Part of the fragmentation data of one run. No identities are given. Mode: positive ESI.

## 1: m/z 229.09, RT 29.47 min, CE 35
Minor (below 20%): 99.00; 117.05; 147.06; 155.11; 171.06; 175.16; 193.17; 212.12
Major (above 20% of base peak): 211.06

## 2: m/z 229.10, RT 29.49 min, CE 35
Minor (below 20%): 99.11; 117.07; 155.15; 171.11; 175.21; 193.14; 207.78; 212.25
Major (above 20% of base peak): 211.14

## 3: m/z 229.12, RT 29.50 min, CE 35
Minor (below 20%): 98.99; 117.06; 147.14; 155.12; 171.08; 175.14; 193.15; 212.18
Major (above 20% of base peak): 211.09

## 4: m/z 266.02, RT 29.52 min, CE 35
Major (above 20% of base peak): 249.02

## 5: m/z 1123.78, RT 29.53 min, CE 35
Minor (below 20%): 863.41; 864.50; 898.59; 994.60; 995.68; 996.65; 1037.67; 1038.63; 1061.63; 1095.65; 1096.66; 1106.69; 1107.77
Major (above 20% of base peak): 1065.67; 1066.65; 1067.63; 1105.67

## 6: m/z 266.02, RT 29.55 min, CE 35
Major (above 20% of base peak): 249.07

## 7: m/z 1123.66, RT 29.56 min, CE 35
Minor (below 20%): 863.39; 864.58; 881.48; 898.80; 899.76; 948.70; 994.59; 995.55; 996.69; 1037.61; 1038.62; 1039.69; 1061.71; 1095.72; 1096.75; 1097.62; 1106.64; 1107.73
Major (above 20% of base peak): 1065.63; 1066.65; 1067.61; 1105.69

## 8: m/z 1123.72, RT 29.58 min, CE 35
Minor (below 20%): 767.51; 863.50; 864.60; 881.67; 898.49; 948.57; 994.56; 995.64; 996.58; 1037.54; 1038.64; 1061.74; 1067.61; 1095.64; 1096.61; 1106.66; 1107.66
Major (above 20% of base peak): 1065.60; 1066.62; 1105.62

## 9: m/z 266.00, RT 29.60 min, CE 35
Major (above 20% of base peak): 249.06

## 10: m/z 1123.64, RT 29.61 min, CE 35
Minor (below 20%): 863.10; 864.50; 881.52; 898.67; 899.63; 950.55; 966.70; 994.60; 995.62; 996.69; 1037.71; 1038.64; 1062.61; 1067.67; 1095.64; 1096.57; 1106.62; 1107.67
Major (above 20% of base peak): 1065.59; 1066.60; 1105.57

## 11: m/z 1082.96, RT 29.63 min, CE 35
Minor (below 20%): 1010.64; 1024.95; 1028.68; 1037.56; 1041.12; 1046.82; 1047.45; 1056.65; 1065.37; 1071.64
Major (above 20% of base peak): 1025.80; 1034.65; 1038.52; 1039.83; 1042.49; 1043.64; 1045.78; 1048.46; 1049.58; 1050.85; 1052.49; 1053.65; 1054.34; 1055.17; 1055.79; 1058.42; 1059.35; 1060.20; 1060.84; 1061.92; 1063.60; 1064.74; 1066.75; 1067.93; 1069.00; 1070.43

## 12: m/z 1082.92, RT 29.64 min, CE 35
Minor (below 20%): 1014.15; 1024.95; 1027.67; 1028.32; 1035.48; 1037.82; 1039.48; 1040.48; 1042.16
Major (above 20% of base peak): 1015.16; 1019.44; 1020.34; 1029.37; 1032.35; 1043.78; 1044.44; 1045.46; 1046.51; 1047.71; 1049.46; 1050.65; 1051.60; 1053.11; 1054.13; 1055.62; 1056.85; 1058.22; 1059.00; 1059.95; 1061.23; 1062.23; 1063.05; 1063.99; 1066.58; 1067.81; 1068.74

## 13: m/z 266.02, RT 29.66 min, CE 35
Major (above 20% of base peak): 249.07

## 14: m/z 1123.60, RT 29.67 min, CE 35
Minor (below 20%): 863.48; 864.52; 898.60; 948.56; 994.59; 995.63; 1037.62; 1038.63; 1061.65; 1062.71; 1067.72; 1095.68; 1096.74; 1097.63; 1106.70; 1107.67
Major (above 20% of base peak): 1065.64; 1066.63; 1105.65

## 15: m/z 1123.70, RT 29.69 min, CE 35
Minor (below 20%): 863.43; 864.58; 898.67; 899.60; 948.64; 994.64; 995.62; 996.69; 1037.66; 1038.57; 1061.78; 1095.59; 1096.66; 1097.73; 1106.67; 1107.72
Major (above 20% of base peak): 1065.66; 1066.62; 1067.61; 1105.70

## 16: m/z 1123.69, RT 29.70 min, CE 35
Minor (below 20%): 863.62; 864.64; 898.63; 948.62; 966.76; 994.62; 995.61; 996.53; 1037.60; 1038.57; 1039.73; 1062.81; 1095.71; 1096.58; 1106.68; 1107.65
Major (above 20% of base peak): 1065.66; 1066.63; 1067.73; 1105.68

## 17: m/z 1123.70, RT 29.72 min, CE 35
Minor (below 20%): 863.49; 864.62; 898.46; 911.81; 994.61; 995.58; 996.68; 1037.66; 1038.77; 1039.68; 1061.58; 1062.78; 1067.66; 1095.63; 1096.75; 1106.63; 1107.63
Major (above 20% of base peak): 1065.64; 1066.61; 1105.62

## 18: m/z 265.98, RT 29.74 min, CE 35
Major (above 20% of base peak): 249.05

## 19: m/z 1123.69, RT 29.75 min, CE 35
Minor (below 20%): 863.28; 864.63; 881.52; 898.54; 948.64; 994.56; 995.52; 996.45; 1037.75; 1038.74; 1062.63; 1067.72; 1095.62; 1096.72; 1105.63; 1106.61; 1107.75
Major (above 20% of base peak): 1065.62; 1066.64

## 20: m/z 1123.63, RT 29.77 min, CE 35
Minor (below 20%): 863.46; 864.55; 898.57; 948.56; 994.53; 995.54; 1037.61; 1038.60; 1039.69; 1061.69; 1078.69; 1095.61; 1096.59; 1106.64; 1107.59
Major (above 20% of base peak): 1065.57; 1066.60; 1067.74; 1105.63

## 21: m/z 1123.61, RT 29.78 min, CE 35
Minor (below 20%): 863.56; 864.57; 898.56; 899.62; 948.49; 949.58; 994.53; 995.55; 996.60; 1037.71; 1038.59; 1039.74; 1061.61; 1062.60; 1067.61; 1095.69; 1096.71; 1106.70; 1107.67
Major (above 20% of base peak): 1065.63; 1066.64; 1105.66

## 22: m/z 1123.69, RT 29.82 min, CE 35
Minor (below 20%): 863.47; 898.53; 899.74; 967.08; 994.57; 995.63; 996.62; 1037.67; 1038.63; 1061.63; 1067.62; 1095.63; 1096.72; 1106.67; 1107.72
Major (above 20% of base peak): 1065.66; 1066.64; 1105.65

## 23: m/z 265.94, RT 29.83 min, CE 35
Major (above 20% of base peak): 249.04

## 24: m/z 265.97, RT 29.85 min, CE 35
Major (above 20% of base peak): 249.10

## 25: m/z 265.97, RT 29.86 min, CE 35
Major (above 20% of base peak): 249.15

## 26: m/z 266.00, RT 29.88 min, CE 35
Major (above 20% of base peak): 249.02

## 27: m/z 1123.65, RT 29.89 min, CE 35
Minor (below 20%): 863.56; 864.55; 881.64; 882.60; 898.52; 948.50; 994.61; 995.57; 996.59; 1037.69; 1038.63; 1061.66; 1062.65; 1095.57; 1096.57; 1106.61; 1107.59
Major (above 20% of base peak): 1065.57; 1066.61; 1067.75; 1105.63

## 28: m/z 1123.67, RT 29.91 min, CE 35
Minor (below 20%): 863.38; 864.51; 882.30; 898.54; 948.63; 994.61; 995.62; 996.63; 1021.65; 1037.65; 1038.62; 1061.96; 1062.76; 1067.73; 1095.57; 1096.52; 1106.66; 1107.70
Major (above 20% of base peak): 1065.60; 1066.61; 1105.65

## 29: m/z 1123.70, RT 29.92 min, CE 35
Minor (below 20%): 863.51; 864.56; 898.37; 948.57; 994.60; 995.67; 996.70; 1037.66; 1038.67; 1061.69; 1067.74; 1095.72; 1096.65; 1106.71; 1107.71
Major (above 20% of base peak): 1065.64; 1066.67; 1105.70

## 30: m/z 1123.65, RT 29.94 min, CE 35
Minor (below 20%): 863.38; 864.52; 881.53; 898.49; 899.60; 948.60; 949.73; 994.59; 995.59; 996.66; 1037.68; 1038.64; 1039.68; 1061.67; 1062.76; 1067.71; 1095.64; 1096.65; 1106.66; 1107.81
Major (above 20% of base peak): 1065.60; 1066.61; 1105.66

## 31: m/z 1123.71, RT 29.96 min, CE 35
Minor (below 20%): 863.50; 864.51; 898.61; 994.56; 995.61; 1037.65; 1038.65; 1061.63; 1062.78; 1067.63; 1095.67; 1096.60; 1106.67; 1107.69
Major (above 20% of base peak): 1065.67; 1066.62; 1105.66

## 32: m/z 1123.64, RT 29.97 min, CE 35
Minor (below 20%): 863.37; 864.56; 898.54; 899.74; 994.52; 995.50; 996.69; 1037.58; 1038.65; 1061.78; 1067.69; 1095.63; 1096.55; 1097.65; 1106.65; 1107.77
Major (above 20% of base peak): 1065.61; 1066.58; 1105.66

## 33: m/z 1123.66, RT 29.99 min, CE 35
Minor (below 20%): 863.43; 864.51; 898.53; 948.83; 994.63; 995.61; 996.58; 1037.73; 1038.68; 1061.62; 1062.80; 1067.64; 1095.64; 1096.69; 1106.71; 1107.77
Major (above 20% of base peak): 1065.66; 1066.66; 1105.67

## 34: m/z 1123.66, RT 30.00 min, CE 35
Minor (below 20%): 863.44; 864.41; 898.59; 899.55; 948.68; 949.79; 994.53; 995.56; 996.71; 1037.68; 1038.64; 1039.70; 1061.61; 1095.58; 1096.63; 1106.67; 1107.75
Major (above 20% of base peak): 1065.63; 1066.63; 1067.65; 1105.62

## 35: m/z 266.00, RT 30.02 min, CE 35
Major (above 20% of base peak): 249.13

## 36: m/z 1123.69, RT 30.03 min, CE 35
Minor (below 20%): 863.47; 864.49; 898.78; 948.61; 994.56; 995.55; 996.56; 1037.68; 1038.70; 1039.77; 1067.72; 1095.69; 1096.69; 1106.72; 1107.78
Major (above 20% of base peak): 1065.62; 1066.65; 1105.72

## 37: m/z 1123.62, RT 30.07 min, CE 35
Minor (below 20%): 863.45; 864.52; 898.72; 899.53; 948.50; 994.63; 995.74; 996.55; 1037.67; 1038.75; 1039.56; 1061.73; 1062.92; 1095.53; 1096.73; 1106.69; 1107.64
Major (above 20% of base peak): 1065.67; 1066.65; 1067.72; 1105.62

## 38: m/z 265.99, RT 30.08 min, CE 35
Major (above 20% of base peak): 249.08

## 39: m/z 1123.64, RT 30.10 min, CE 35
Minor (below 20%): 863.45; 864.52; 898.49; 899.60; 912.60; 948.61; 994.55; 995.58; 1037.69; 1038.73; 1061.69; 1067.65; 1095.59; 1096.70; 1106.65; 1107.68
Major (above 20% of base peak): 1065.62; 1066.64; 1105.62

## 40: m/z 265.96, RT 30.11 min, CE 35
Major (above 20% of base peak): 249.11

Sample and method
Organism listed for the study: Lotus japonicus
Acquired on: LTQ-FT (Thermo Fisher Scientific)
Sample: organism: Lotus japonicus; ecotype: B-129; tissue: leaf
Project: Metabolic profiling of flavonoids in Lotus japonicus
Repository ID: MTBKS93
